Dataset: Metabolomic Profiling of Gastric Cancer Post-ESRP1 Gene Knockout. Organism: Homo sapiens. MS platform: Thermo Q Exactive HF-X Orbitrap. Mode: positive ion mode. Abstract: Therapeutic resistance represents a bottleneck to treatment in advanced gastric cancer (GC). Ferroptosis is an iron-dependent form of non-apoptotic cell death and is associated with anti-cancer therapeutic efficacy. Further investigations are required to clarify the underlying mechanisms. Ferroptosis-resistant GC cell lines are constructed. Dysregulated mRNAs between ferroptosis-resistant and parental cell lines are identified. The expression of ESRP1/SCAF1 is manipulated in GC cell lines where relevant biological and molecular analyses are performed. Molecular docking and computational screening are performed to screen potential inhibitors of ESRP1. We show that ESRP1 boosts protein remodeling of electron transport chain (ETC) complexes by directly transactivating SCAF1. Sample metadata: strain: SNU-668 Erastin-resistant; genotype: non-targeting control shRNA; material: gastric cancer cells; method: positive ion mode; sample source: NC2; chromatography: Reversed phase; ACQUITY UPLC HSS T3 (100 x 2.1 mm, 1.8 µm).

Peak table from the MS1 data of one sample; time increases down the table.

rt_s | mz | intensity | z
38 | 161.066 | 1.5e6 | -
38 | 75.081 | 1.2e6 | -
38 | 203.223 | 7.8e6 | 1
38 | 129.139 | 1.8e6 | -
38 | 145.034 | 1.1e6 | -
39 | 157.011 | 1.6e6 | -
40 | 105.003 | 4.6e6 | -
40 | 119.019 | 2.3e6 | -
40 | 118.080 | 8.3e5 | -
40 | 86.097 | 1.0e7 | -
40 | 103.112 | 9.3e6 | -
40 | 147.050 | 4.9e6 | 1
40 | 630.069 | 1.1e6 | -
40 | 129.040 | 1.0e6 | -
40 | 91.058 | 7.9e6 | -
40 | 73.065 | 4.0e6 | -
40 | 189.097 | 2.7e6 | -
40 | 362.998 | 1.9e6 | -
40 | 450.018 | 8.0e5 | -
41 | 347.024 | 3.3e6 | -
41 | 325.042 | 1.5e6 | -
41 | 301.016 | 8.0e5 | -
41 | 219.071 | 4.0e6 | 1
41 | 174.992 | 2.4e6 | -
41 | 210.985 | 2.0e6 | -
41 | 223.063 | 1.9e6 | -
41 | 156.974 | 1.2e6 | -
41 | 182.990 | 8.8e5 | -
41 | 193.002 | 8.6e5 | -
41 | 113.060 | 8.3e5 | -
42 | 159.014 | 1.5e7 | 1
42 | 121.065 | 5.1e6 | -
42 | 254.124 | 2.2e6 | -
42 | 178.024 | 1.9e6 | -
42 | 203.040 | 1.5e6 | -
42 | 426.990 | 1.3e6 | -
42 | 107.001 | 9.8e5 | -
42 | 88.076 | 5.9e6 | -
42 | 105.003 | 5.0e6 | -
42 | 131.019 | 2.4e6 | -
42 | 179.022 | 2.3e6 | -
42 | 79.076 | 2.1e6 | -
42 | 99.081 | 1.2e6 | -
42 | 85.102 | 1.1e6 | -
42 | 87.044 | 8.5e5 | -
42 | 106.004 | 8.4e5 | -
43 | 136.076 | 6.0e6 | -
43 | 119.086 | 3.6e6 | -
43 | 228.995 | 3.3e6 | -
43 | 97.065 | 1.9e6 | -
43 | 324.058 | 1.3e6 | -
43 | 166.995 | 8.5e5 | -
44 | 177.024 | 1.5e7 | -
44 | 128.019 | 6.6e6 | -
44 | 85.084 | 5.7e6 | -
44 | 224.128 | 5.4e6 | -
44 | 136.062 | 3.5e6 | -
44 | 112.051 | 2.3e6 | -
44 | 370.051 | 1.6e6 | -
44 | 137.039 | 1.4e6 | -
45 | 348.069 | 1.4e7 | 1
45 | 113.035 | 1.3e7 | 1
45 | 665.097 | 3.8e6 | 1
45 | 249.045 | 3.3e6 | 1
45 | 402.020 | 3.0e6 | -
45 | 131.019 | 2.2e6 | -
45 | 221.050 | 2.1e6 | -
45 | 428.036 | 2.0e6 | -
45 | 230.113 | 1.0e6 | -
45 | 158.117 | 8.5e5 | -
45 | 114.073 | 6.8e6 | -
45 | 386.046 | 3.9e6 | -
45 | 333.053 | 3.8e6 | 2
45 | 134.045 | 3.3e6 | -
45 | 176.055 | 2.9e6 | -
45 | 85.029 | 2.2e6 | -
45 | 87.027 | 1.9e6 | -
45 | 214.011 | 1.8e6 | -
45 | 203.139 | 1.6e6 | -
45 | 687.079 | 1.1e6 | -
45 | 233.059 | 9.7e5 | -
45 | 244.066 | 8.7e5 | -
45 | 214.092 | 8.5e5 | -
46 | 104.053 | 1.1e7 | 1
46 | 82.066 | 8.7e6 | -
46 | 346.046 | 5.9e6 | 1
46 | 148.042 | 4.9e6 | -
46 | 198.037 | 4.8e6 | -
46 | 200.040 | 4.3e6 | 1
46 | 286.096 | 3.9e6 | -
46 | 124.039 | 3.2e6 | -
46 | 151.058 | 1.6e6 | -
46 | 205.028 | 9.2e5 | -
46 | 172.040 | 3.0e6 | -
46 | 179.048 | 1.6e6 | -
46 | 368.028 | 1.4e6 | -
46 | 406.145 | 8.9e5 | -
46 | 154.035 | 8.7e5 | -
47 | 136.076 | 8.0e6 | -
47 | 330.072 | 1.1e7 | 1
47 | 352.054 | 1.8e6 | -
48 | 82.066 | 9.9e6 | -
48 | 88.076 | 6.2e6 | -
48 | 105.003 | 2.8e6 | -
48 | 137.049 | 5.1e6 | -
48 | 137.053 | 2.3e6 | -
48 | 124.052 | 1.3e6 | -
49 | 128.019 | 7.9e6 | -
49 | 137.039 | 2.9e6 | -
49 | 137.015 | 2.2e6 | -
49 | 259.093 | 2.1e6 | -
49 | 82.537 | 5.1e6 | -
49 | 121.065 | 4.8e6 | -
49 | 105.003 | 3.2e6 | -
49 | 96.045 | 1.3e6 | -
49 | 137.055 | 9.3e5 | -
50 | 114.073 | 7.0e6 | -
50 | 138.043 | 6.8e6 | -
50 | 137.075 | 2.7e6 | -
50 | 119.049 | 2.7e6 | -
50 | 175.107 | 3.0e6 | -
50 | 137.059 | 2.1e6 | -
50 | 686.097 | 1.9e6 | -
50 | 542.067 | 1.7e6 | -
50 | 132.096 | 1.1e6 | -
50 | 524.056 | 8.1e5 | -
51 | 664.115 | 9.0e6 | 1
51 | 332.561 | 7.4e6 | 2
51 | 256.991 | 9.4e5 | -
51 | 225.131 | 8.0e5 | -
52 | 128.019 | 8.6e6 | -
52 | 123.031 | 1.0e6 | -
52 | 175.998 | 9.7e5 | -
52 | 88.076 | 6.2e6 | -
52 | 110.035 | 2.4e6 | -
52 | 88.112 | 1.1e6 | -
52 | 123.049 | 1.1e6 | -
53 | 295.066 | 1.3e7 | 1
53 | 273.084 | 7.1e6 | 1
53 | 119.035 | 2.5e6 | -
53 | 182.103 | 1.4e6 | -
53 | 223.031 | 1.1e6 | -
53 | 246.144 | 9.2e5 | -
53 | 160.025 | 9.0e5 | -
53 | 138.043 | 9.0e6 | -
53 | 205.020 | 2.0e6 | -
54 | 311.039 | 5.4e6 | -
54 | 282.119 | 1.9e6 | -
54 | 181.009 | 1.7e6 | -
54 | 136.076 | 1.3e7 | -
54 | 82.066 | 1.1e7 | -
54 | 128.019 | 8.7e6 | -
54 | 268.140 | 5.3e6 | 1
54 | 318.119 | 3.2e6 | 1
54 | 196.983 | 1.6e6 | -
54 | 290.134 | 9.4e5 | -
55 | 94.045 | 2.1e6 | -
55 | 132.129 | 2.0e6 | -
55 | 137.014 | 9.6e5 | -
55 | 82.538 | 7.5e6 | -
55 | 132.096 | 2.4e6 | -
55 | 73.532 | 1.5e6 | -
55 | 83.038 | 1.2e6 | -
57 | 91.055 | 5.5e6 | -
57 | 86.082 | 8.1e5 | -
57 | 132.129 | 2.9e6 | -
57 | 132.072 | 2.1e6 | -
57 | 86.093 | 9.2e5 | -
58 | 84.096 | 1.1e6 | -
58 | 222.029 | 3.1e6 | -
58 | 280.091 | 1.5e6 | -
58 | 196.878 | 8.2e5 | -
59 | 226.045 | 1.4e6 | -
59 | 104.107 | 1.3e7 | -
59 | 132.130 | 3.5e6 | -
59 | 175.022 | 9.1e5 | -
60 | 91.055 | 7.6e6 | -
60 | 241.154 | 1.0e6 | -
60 | 95.049 | 5.0e6 | -
60 | 213.123 | 2.0e6 | -
61 | 83.061 | 1.9e6 | -
61 | 115.075 | 1.0e6 | -
61 | 82.066 | 1.0e7 | -
61 | 102.092 | 6.5e6 | -
61 | 90.055 | 5.4e6 | -
61 | 132.096 | 3.6e6 | -
61 | 270.144 | 8.7e5 | -
62 | 82.538 | 6.1e6 | -
62 | 132.131 | 4.2e6 | -
62 | 132.089 | 2.0e6 | -
62 | 283.032 | 1.4e6 | -
62 | 84.067 | 1.0e6 | -
62 | 387.016 | 8.2e5 | -
62 | 84.096 | 8.1e5 | -
62 | 267.058 | 6.6e6 | -
62 | 230.186 | 2.8e6 | -
62 | 313.051 | 2.5e6 | 1
62 | 245.076 | 2.5e6 | -
62 | 269.160 | 8.0e5 | -
62 | 87.100 | 1.4e7 | 1
62 | 114.073 | 7.5e6 | -
62 | 322.076 | 4.8e6 | 1
62 | 360.032 | 3.3e6 | 1
62 | 296.065 | 1.3e6 | -
62 | 207.985 | 1.2e6 | -
62 | 120.053 | 1.2e6 | -
62 | 365.022 | 9.6e5 | -
63 | 121.065 | 6.1e6 | -
63 | 344.058 | 5.9e6 | 1
63 | 137.059 | 2.6e6 | -
63 | 214.058 | 2.5e6 | -
63 | 84.067 | 9.6e5 | -
63 | 453.170 | 1.2e6 | -
63 | 503.150 | 1.1e6 | -
63 | 103.054 | 9.3e5 | -
63 | 193.040 | 8.7e5 | -
64 | 147.044 | 8.5e6 | 1
64 | 95.049 | 7.5e6 | -
64 | 107.049 | 1.5e6 | -
64 | 304.066 | 8.9e5 | -
64 | 382.014 | 8.1e5 | -
64 | 91.055 | 1.2e7 | 1
64 | 204.063 | 6.2e6 | 1
64 | 220.037 | 4.1e6 | -
64 | 133.099 | 3.3e6 | -
64 | 118.065 | 1.2e6 | -
64 | 250.055 | 9.0e5 | -
65 | 119.049 | 1.0e7 | -
65 | 87.094 | 1.2e6 | -
65 | 82.066 | 9.6e6 | -
65 | 327.079 | 1.1e6 | -
66 | 154.047 | 2.8e6 | -
66 | 128.019 | 8.1e6 | -
67 | 80.050 | 1.5e7 | -
67 | 132.096 | 6.3e6 | -
67 | 132.097 | 6.2e6 | -
67 | 133.108 | 1.9e6 | -
67 | 132.088 | 1.4e6 | -
67 | 83.536 | 1.2e6 | -
68 | 132.114 | 1.5e6 | -
69 | 128.019 | 8.6e6 | -
69 | 132.110 | 2.4e6 | -
69 | 130.017 | 1.6e6 | -
70 | 233.113 | 1.8e6 | -
70 | 82.066 | 9.2e6 | -
70 | 176.065 | 2.2e6 | -
70 | 134.109 | 1.4e6 | -
70 | 218.087 | 9.4e5 | -
71 | 86.100 | 1.7e6 | -
71 | 200.076 | 1.2e6 | -
71 | 170.058 | 1.1e6 | -
71 | 154.084 | 5.5e6 | -
71 | 86.111 | 1.6e6 | -
72 | 86.100 | 1.3e6 | -
72 | 82.066 | 9.9e6 | -
72 | 192.039 | 1.2e6 | -
73 | 132.114 | 9.9e5 | -
74 | 112.896 | 1.5e6 | -
74 | 96.922 | 1.2e6 | -
75 | 135.003 | 8.3e5 | -
76 | 128.019 | 1.0e7 | -
77 | 102.128 | 3.0e6 | -
77 | 194.117 | 1.8e6 | 1
78 | 152.056 | 1.1e6 | -
78 | 118.086 | 8.3e6 | -
78 | 145.034 | 8.7e5 | -
79 | 88.076 | 5.8e6 | -
80 | 223.634 | 1.3e6 | -
80 | 209.636 | 1.1e6 | -
80 | 162.058 | 1.2e7 | 1
80 | 152.056 | 1.2e7 | 1
80 | 348.069 | 1.1e7 | 1
80 | 82.066 | 9.1e6 | -
80 | 218.138 | 9.0e6 | 1
80 | 559.150 | 6.0e6 | 1
80 | 537.168 | 5.5e6 | -
80 | 284.098 | 4.6e6 | 1
80 | 575.123 | 4.2e6 | 1
80 | 265.085 | 3.8e6 | -
80 | 138.043 | 3.5e6 | -
80 | 203.139 | 3.2e6 | -
80 | 268.103 | 3.0e6 | 1
80 | 364.064 | 2.9e6 | -
80 | 216.617 | 2.7e6 | 2
80 | 316.186 | 2.6e6 | -
80 | 361.171 | 2.6e6 | -
80 | 184.618 | 2.6e6 | -
80 | 72.081 | 2.3e6 | -
80 | 270.144 | 2.3e6 | -
80 | 327.165 | 2.3e6 | -
80 | 215.139 | 2.1e6 | -
80 | 127.050 | 2.1e6 | -
80 | 136.062 | 2.0e6 | -
80 | 110.035 | 2.0e6 | -
80 | 375.186 | 1.7e6 | -
80 | 291.622 | 1.4e6 | -
80 | 119.035 | 1.4e6 | -
80 | 173.078 | 1.4e6 | -
80 | 261.144 | 1.4e6 | -
80 | 304.149 | 1.3e6 | -
80 | 370.051 | 1.3e6 | -
80 | 262.164 | 1.2e6 | -
80 | 280.129 | 1.2e6 | -
80 | 239.102 | 1.2e6 | -
80 | 226.155 | 1.2e6 | -
80 | 303.166 | 1.1e6 | -
80 | 337.062 | 1.1e6 | -
80 | 314.170 | 1.1e6 | -
80 | 209.126 | 1.1e6 | -
80 | 333.176 | 1.0e6 | -
80 | 276.155 | 9.5e5 | -
80 | 213.123 | 9.1e5 | -
80 | 342.686 | 9.0e5 | -
80 | 432.226 | 8.7e5 | -
80 | 112.051 | 8.5e5 | -
80 | 288.202 | 8.4e5 | -
80 | 366.132 | 8.4e5 | -
80 | 201.123 | 8.3e5 | -
80 | 286.187 | 8.2e5 | -
80 | 410.166 | 8.2e5 | -
81 | 310.175 | 6.7e6 | 1
81 | 119.086 | 3.1e6 | -
81 | 134.045 | 2.4e6 | -
81 | 334.160 | 1.5e6 | -
81 | 384.187 | 1.3e6 | -
81 | 318.165 | 1.1e6 | -
81 | 306.165 | 9.4e5 | -
81 | 386.046 | 8.9e5 | -
81 | 322.054 | 8.9e5 | -
81 | 214.634 | 8.0e5 | -
82 | 132.077 | 3.7e6 | -
82 | 464.080 | 3.1e6 | 1
82 | 231.631 | 1.4e6 | 2
83 | 98.984 | 1.0e7 | -
84 | 110.009 | 4.3e6 | -
84 | 134.045 | 2.1e6 | -
84 | 128.019 | 1.1e7 | -
84 | 132.077 | 4.2e6 | -
85 | 125.112 | 1.2e7 | -
85 | 254.161 | 3.9e6 | 1
85 | 253.118 | 9.9e5 | -
85 | 113.060 | 8.0e5 | -
85 | 102.092 | 5.4e6 | -
85 | 97.065 | 2.1e6 | -
86 | 82.066 | 1.0e7 | -
86 | 88.076 | 6.0e6 | -
87 | 119.086 | 3.4e6 | -
87 | 164.074 | 2.5e6 | -
87 | 401.213 | 1.3e6 | 1
87 | 185.115 | 8.5e5 | -
88 | 103.112 | 1.0e7 | -
88 | 217.154 | 1.1e6 | -
89 | 81.070 | 2.5e6 | -
90 | 128.019 | 1.4e7 | -
90 | 91.058 | 7.8e6 | -
90 | 114.073 | 7.7e6 | -
90 | 121.065 | 5.6e6 | -
90 | 110.009 | 5.8e6 | -
92 | 88.076 | 6.8e6 | -
92 | 153.040 | 3.5e6 | -
92 | 126.116 | 2.6e6 | -
93 | 107.080 | 3.6e6 | -
93 | 285.082 | 1.6e6 | -
93 | 251.665 | 1.1e6 | 2
93 | 102.092 | 5.0e6 | -
93 | 323.038 | 1.5e6 | -
93 | 307.064 | 1.2e6 | -
93 | 103.054 | 1.1e7 | -
93 | 110.009 | 6.9e6 | -
93 | 82.538 | 4.4e6 | -
94 | 132.077 | 2.7e6 | -
94 | 177.024 | 2.3e6 | -
94 | 135.074 | 1.6e6 | -
94 | 161.029 | 8.1e5 | -
94 | 98.984 | 7.0e6 | -
94 | 105.067 | 1.2e6 | -
94 | 171.075 | 9.2e5 | -
95 | 114.091 | 4.3e6 | 1
95 | 297.107 | 2.0e6 | 1
95 | 159.014 | 2.7e6 | -
95 | 163.075 | 2.6e6 | 1
96 | 171.159 | 2.1e6 | -
96 | 79.055 | 1.2e6 | -
96 | 191.094 | 8.2e5 | -
96 | 79.076 | 2.2e6 | -
96 | 99.044 | 8.5e5 | -
96 | 99.074 | 8.1e5 | -
97 | 73.047 | 5.5e6 | -
97 | 90.526 | 2.1e6 | -
97 | 84.067 | 9.7e5 | -
97 | 106.073 | 1.2e7 | -
97 | 271.074 | 3.0e6 | -
97 | 132.077 | 2.4e6 | -
97 | 97.062 | 2.3e6 | -
97 | 95.080 | 1.6e6 | -
97 | 136.080 | 1.5e6 | -
97 | 149.048 | 1.4e6 | -
97 | 307.155 | 1.4e6 | -
97 | 156.975 | 1.0e6 | -
98 | 112.081 | 4.2e6 | -
